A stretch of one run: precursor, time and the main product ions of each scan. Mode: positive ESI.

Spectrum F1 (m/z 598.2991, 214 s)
125.001 = 34; 133.084 = 28; 184.075 = 999; 185.077 = 97; 481.288 = 22; 539.341 = 20; 595.345 = 135; 596.349 = 70; 598.300 = 520

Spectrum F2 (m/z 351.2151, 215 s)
109.065 = 8; 199.136 = 9; 211.132 = 9; 269.146 = 8; 315.194 = 8; 333.207 = 21; 349.130 = 8; 349.198 = 106; 349.288 = 8; 351.214 = 999

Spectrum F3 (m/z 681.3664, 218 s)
233.124 = 23; 351.207 = 23; 352.220 = 26; 367.226 = 23; 415.658 = 26; 457.188 = 23; 493.252 = 27; 679.356 = 33; 679.402 = 44; 681.367 = 999

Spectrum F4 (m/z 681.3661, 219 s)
205.051 = 23; 215.131 = 19; 351.214 = 101; 381.194 = 19; 398.213 = 28; 419.167 = 23; 678.329 = 21; 679.336 = 25; 679.374 = 21; 681.367 = 999

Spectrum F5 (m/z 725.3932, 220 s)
184.068 = 21; 215.130 = 24; 329.132 = 14; 335.189 = 15; 409.217 = 23; 419.248 = 15; 496.261 = 15; 544.289 = 19; 723.370 = 19; 725.394 = 999

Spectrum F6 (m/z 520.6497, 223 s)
89.061 = 744; 102.069 = 199; 124.081 = 702; 133.086 = 999; 146.093 = 221; 155.101 = 309; 177.112 = 829; 199.125 = 192; 221.138 = 257; 518.282 = 349

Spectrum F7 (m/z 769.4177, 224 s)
184.074 = 16; 203.067 = 14; 335.185 = 14; 349.111 = 13; 393.221 = 19; 581.317 = 17; 765.481 = 14; 766.463 = 16; 767.408 = 30; 769.420 = 999

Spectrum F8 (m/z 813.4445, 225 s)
133.088 = 15; 215.129 = 12; 405.221 = 16; 619.228 = 12; 625.350 = 18; 809.436 = 16; 809.500 = 21; 810.505 = 23; 811.502 = 21; 813.443 = 999

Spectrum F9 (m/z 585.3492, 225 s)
125.099 = 198; 133.084 = 279; 184.072 = 493; 215.128 = 999; 216.126 = 247; 303.183 = 207; 567.337 = 435; 582.364 = 252; 583.309 = 312; 585.341 = 267

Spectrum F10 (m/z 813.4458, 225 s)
215.130 = 18; 216.132 = 15; 335.182 = 12; 427.196 = 15; 625.337 = 18; 809.418 = 13; 809.493 = 35; 810.410 = 13; 811.436 = 27; 813.446 = 999

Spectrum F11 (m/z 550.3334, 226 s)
89.059 = 534; 102.069 = 214; 124.081 = 270; 133.086 = 999; 177.113 = 219; 199.125 = 171; 221.141 = 301; 547.284 = 347; 548.278 = 217; 550.329 = 705

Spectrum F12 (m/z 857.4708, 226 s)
89.062 = 12; 205.088 = 17; 451.254 = 13; 669.373 = 17; 853.474 = 15; 854.446 = 12; 854.513 = 14; 855.449 = 23; 855.506 = 20; 857.470 = 999

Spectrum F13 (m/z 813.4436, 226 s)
177.113 = 18; 215.132 = 13; 401.179 = 18; 413.212 = 23; 447.227 = 17; 598.945 = 13; 616.327 = 17; 809.415 = 19; 810.498 = 34; 813.446 = 999

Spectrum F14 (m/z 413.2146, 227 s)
93.071 = 50; 111.079 = 48; 133.099 = 51; 211.094 = 61; 215.126 = 60; 330.162 = 72; 375.213 = 56; 377.235 = 51; 411.268 = 72; 413.215 = 999

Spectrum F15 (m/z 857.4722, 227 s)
133.086 = 14; 303.180 = 10; 445.267 = 10; 465.218 = 9; 836.493 = 14; 853.429 = 11; 853.516 = 31; 854.509 = 13; 855.430 = 10; 857.472 = 999

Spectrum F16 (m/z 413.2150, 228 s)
114.099 = 48; 121.103 = 65; 191.070 = 54; 263.127 = 59; 273.094 = 56; 393.211 = 48; 395.241 = 63; 411.204 = 102; 411.272 = 61; 413.214 = 999

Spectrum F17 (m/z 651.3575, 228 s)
247.163 = 34; 269.146 = 37; 287.009 = 32; 307.151 = 35; 325.131 = 38; 349.182 = 38; 365.189 = 45; 648.330 = 50; 649.362 = 84; 651.357 = 999

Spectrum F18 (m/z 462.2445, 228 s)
143.110 = 69; 215.130 = 160; 269.139 = 72; 442.246 = 142; 445.247 = 51; 459.255 = 669; 459.308 = 79; 459.740 = 92; 460.248 = 200; 462.245 = 999

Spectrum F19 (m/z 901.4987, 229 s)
177.119 = 10; 215.130 = 32; 216.132 = 10; 303.181 = 10; 897.481 = 21; 897.538 = 32; 898.550 = 25; 899.466 = 9; 899.533 = 12; 901.495 = 999

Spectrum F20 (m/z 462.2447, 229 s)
89.058 = 49; 99.044 = 56; 133.085 = 86; 215.128 = 114; 442.248 = 68; 442.749 = 62; 459.253 = 453; 459.741 = 144; 460.254 = 177; 462.243 = 999

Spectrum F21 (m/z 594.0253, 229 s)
89.061 = 554; 133.085 = 999; 177.112 = 795; 199.124 = 558; 221.142 = 731; 479.273 = 463; 579.354 = 363; 591.303 = 545; 591.364 = 377; 592.305 = 427

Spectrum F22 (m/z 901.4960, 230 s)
89.062 = 10; 133.088 = 11; 311.180 = 11; 465.241 = 10; 713.396 = 12; 897.461 = 11; 897.549 = 35; 898.545 = 35; 899.494 = 17; 901.498 = 999

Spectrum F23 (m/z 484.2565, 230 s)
133.078 = 101; 215.127 = 155; 225.113 = 69; 464.265 = 268; 464.758 = 73; 465.256 = 89; 481.247 = 473; 481.749 = 267; 482.248 = 159; 484.254 = 999

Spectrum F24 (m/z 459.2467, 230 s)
89.060 = 446; 101.058 = 284; 121.067 = 265; 133.085 = 688; 177.117 = 288; 215.129 = 999; 321.653 = 269; 347.198 = 234; 442.249 = 277; 457.266 = 327

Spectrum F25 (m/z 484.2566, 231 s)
133.084 = 70; 177.111 = 135; 215.127 = 160; 435.271 = 60; 464.261 = 172; 464.769 = 68; 481.250 = 217; 481.754 = 339; 482.239 = 123; 484.260 = 999

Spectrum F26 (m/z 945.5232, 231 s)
89.060 = 13; 133.089 = 22; 215.130 = 35; 527.261 = 12; 537.262 = 12; 761.205 = 12; 941.577 = 46; 942.378 = 13; 943.518 = 19; 945.522 = 999

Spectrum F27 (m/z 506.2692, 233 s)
133.084 = 101; 171.099 = 62; 215.129 = 181; 486.269 = 190; 486.779 = 67; 503.280 = 551; 503.762 = 209; 504.234 = 75; 504.279 = 299; 506.270 = 999

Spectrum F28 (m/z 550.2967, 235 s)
215.129 = 235; 216.132 = 80; 530.304 = 233; 530.798 = 124; 533.278 = 74; 539.303 = 62; 547.302 = 581; 547.793 = 149; 548.314 = 231; 550.297 = 999

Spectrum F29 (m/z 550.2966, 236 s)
89.060 = 81; 133.085 = 54; 215.127 = 172; 530.300 = 123; 530.799 = 75; 531.299 = 42; 547.296 = 384; 547.790 = 91; 548.299 = 126; 550.296 = 999

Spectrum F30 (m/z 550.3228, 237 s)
89.059 = 222; 133.086 = 462; 177.112 = 198; 215.127 = 923; 303.189 = 222; 530.294 = 155; 530.807 = 139; 547.299 = 999; 547.798 = 162; 548.311 = 470

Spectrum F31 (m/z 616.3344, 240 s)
89.059 = 117; 215.126 = 207; 245.937 = 74; 351.957 = 70; 392.233 = 49; 596.342 = 96; 597.328 = 53; 613.330 = 153; 613.845 = 90; 616.334 = 999

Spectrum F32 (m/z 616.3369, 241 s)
133.085 = 162; 177.113 = 113; 215.125 = 278; 475.993 = 110; 540.008 = 92; 596.340 = 168; 613.338 = 253; 613.833 = 185; 614.337 = 145; 616.337 = 999

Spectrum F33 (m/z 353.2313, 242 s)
151.080 = 57; 187.122 = 69; 222.092 = 44; 235.096 = 46; 251.160 = 46; 325.147 = 53; 333.221 = 72; 351.186 = 201; 351.212 = 261; 353.230 = 999

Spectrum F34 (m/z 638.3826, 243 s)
89.060 = 148; 133.089 = 155; 191.138 = 87; 199.131 = 164; 215.124 = 213; 216.109 = 82; 500.242 = 87; 635.365 = 999; 635.847 = 115; 636.358 = 306

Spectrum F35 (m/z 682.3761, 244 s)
199.135 = 214; 215.130 = 539; 229.147 = 163; 323.146 = 147; 351.199 = 153; 353.226 = 169; 679.310 = 166; 679.383 = 906; 680.388 = 941; 682.371 = 999

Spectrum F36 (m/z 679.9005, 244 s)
215.125 = 584; 293.207 = 251; 323.181 = 344; 351.216 = 273; 405.241 = 251; 455.251 = 306; 676.390 = 279; 677.382 = 999; 678.376 = 333; 679.901 = 519

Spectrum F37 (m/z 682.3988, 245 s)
89.060 = 261; 133.088 = 193; 184.073 = 152; 199.135 = 261; 215.127 = 205; 351.224 = 173; 671.863 = 158; 679.386 = 999; 679.892 = 413; 680.398 = 609

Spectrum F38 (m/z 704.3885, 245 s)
89.061 = 161; 99.044 = 172; 177.112 = 145; 215.125 = 151; 335.187 = 286; 525.278 = 158; 701.380 = 175; 701.907 = 424; 702.378 = 360; 704.388 = 999

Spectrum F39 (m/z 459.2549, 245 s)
151.074 = 118; 181.121 = 152; 249.158 = 150; 259.086 = 116; 267.159 = 138; 276.130 = 118; 283.141 = 111; 441.253 = 99; 457.243 = 193; 459.256 = 999

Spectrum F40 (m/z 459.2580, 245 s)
119.088 = 58; 179.112 = 66; 189.122 = 55; 218.149 = 55; 227.130 = 54; 425.279 = 67; 456.263 = 65; 457.241 = 290; 457.302 = 62; 459.255 = 999

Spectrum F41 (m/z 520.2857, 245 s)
109.103 = 164; 199.132 = 269; 221.156 = 128; 323.154 = 132; 393.204 = 128; 500.282 = 126; 517.272 = 433; 517.773 = 256; 518.277 = 206; 520.292 = 999

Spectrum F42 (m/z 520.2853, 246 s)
133.100 = 273; 145.103 = 250; 199.133 = 481; 214.122 = 254; 305.163 = 254; 517.254 = 429; 517.785 = 452; 518.223 = 297; 518.273 = 509; 520.278 = 999

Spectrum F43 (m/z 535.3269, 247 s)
121.094 = 89; 133.089 = 100; 307.183 = 91; 417.226 = 106; 515.296 = 119; 518.296 = 102; 532.335 = 106; 533.269 = 436; 533.308 = 252; 535.322 = 999

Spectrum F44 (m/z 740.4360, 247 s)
184.075 = 999; 209.097 = 111; 471.192 = 104; 625.350 = 116; 722.432 = 137; 737.391 = 245; 737.447 = 169; 738.370 = 159; 738.401 = 144; 740.435 = 474

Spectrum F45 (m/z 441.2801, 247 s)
125.089 = 106; 156.009 = 101; 166.089 = 118; 239.094 = 94; 258.184 = 118; 285.024 = 238; 314.116 = 130; 439.232 = 226; 439.255 = 226; 441.281 = 999

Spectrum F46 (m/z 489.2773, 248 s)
133.088 = 600; 183.098 = 792; 199.133 = 515; 227.132 = 984; 245.138 = 700; 335.184 = 730; 435.237 = 561; 471.248 = 553; 487.230 = 507; 489.282 = 999

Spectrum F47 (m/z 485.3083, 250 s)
89.059 = 101; 133.085 = 39; 135.082 = 44; 227.127 = 59; 246.151 = 61; 259.176 = 42; 471.197 = 48; 483.253 = 129; 483.289 = 91; 485.308 = 999

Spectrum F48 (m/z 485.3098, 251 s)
123.082 = 24; 133.080 = 28; 245.137 = 26; 254.145 = 22; 261.046 = 29; 354.201 = 28; 471.191 = 29; 477.281 = 22; 483.254 = 147; 485.307 = 999

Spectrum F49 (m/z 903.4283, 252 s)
245.068 = 65; 245.139 = 47; 263.081 = 83; 301.093 = 149; 319.104 = 65; 455.225 = 57; 471.191 = 999; 472.193 = 201; 473.193 = 48; 903.432 = 92

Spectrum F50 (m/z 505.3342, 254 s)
125.096 = 166; 149.100 = 95; 199.131 = 114; 207.097 = 103; 229.143 = 110; 245.141 = 130; 301.163 = 126; 502.246 = 96; 503.290 = 387; 505.332 = 999

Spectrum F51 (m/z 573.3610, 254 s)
163.076 = 26; 202.112 = 27; 213.165 = 39; 265.141 = 39; 279.112 = 27; 379.181 = 29; 519.324 = 49; 571.308 = 173; 571.809 = 37; 573.361 = 999

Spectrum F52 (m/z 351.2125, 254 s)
97.102 = 70; 222.155 = 72; 232.152 = 72; 245.119 = 101; 333.206 = 92; 334.203 = 99; 335.223 = 88; 349.176 = 154; 349.234 = 111; 351.214 = 999

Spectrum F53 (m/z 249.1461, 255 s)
81.071 = 48; 133.038 = 70; 153.061 = 65; 156.990 = 59; 181.053 = 50; 195.059 = 61; 220.101 = 74; 225.007 = 48; 231.063 = 57; 249.146 = 999

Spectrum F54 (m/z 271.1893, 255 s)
99.081 = 75; 133.101 = 66; 178.074 = 92; 183.121 = 87; 212.110 = 98; 220.129 = 72; 237.086 = 75; 239.089 = 75; 258.114 = 98; 271.188 = 999

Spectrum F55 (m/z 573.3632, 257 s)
133.084 = 65; 137.061 = 24; 193.124 = 30; 229.144 = 24; 523.298 = 24; 535.326 = 27; 537.331 = 24; 570.330 = 32; 571.345 = 60; 573.361 = 999

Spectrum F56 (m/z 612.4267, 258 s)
199.114 = 242; 215.129 = 260; 251.127 = 316; 419.261 = 268; 577.390 = 277; 609.283 = 277; 609.330 = 999; 609.815 = 242; 610.334 = 424; 612.432 = 260

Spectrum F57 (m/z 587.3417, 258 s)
125.096 = 174; 171.114 = 120; 349.200 = 113; 365.125 = 118; 367.179 = 109; 551.328 = 137; 569.327 = 144; 584.318 = 165; 585.330 = 357; 587.342 = 999

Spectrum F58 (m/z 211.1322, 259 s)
83.056 = 99; 111.044 = 106; 125.064 = 113; 135.084 = 103; 140.045 = 120; 149.115 = 96; 167.150 = 110; 193.123 = 120; 201.103 = 103; 211.132 = 999

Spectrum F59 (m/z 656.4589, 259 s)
171.102 = 619; 199.134 = 870; 239.165 = 930; 321.245 = 850; 503.319 = 839; 653.255 = 570; 653.310 = 999; 653.374 = 979; 654.340 = 579; 656.453 = 889

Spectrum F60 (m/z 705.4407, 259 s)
89.062 = 43; 151.077 = 37; 199.133 = 71; 215.129 = 39; 238.148 = 41; 686.390 = 51; 702.378 = 42; 703.389 = 123; 703.886 = 88; 705.440 = 999
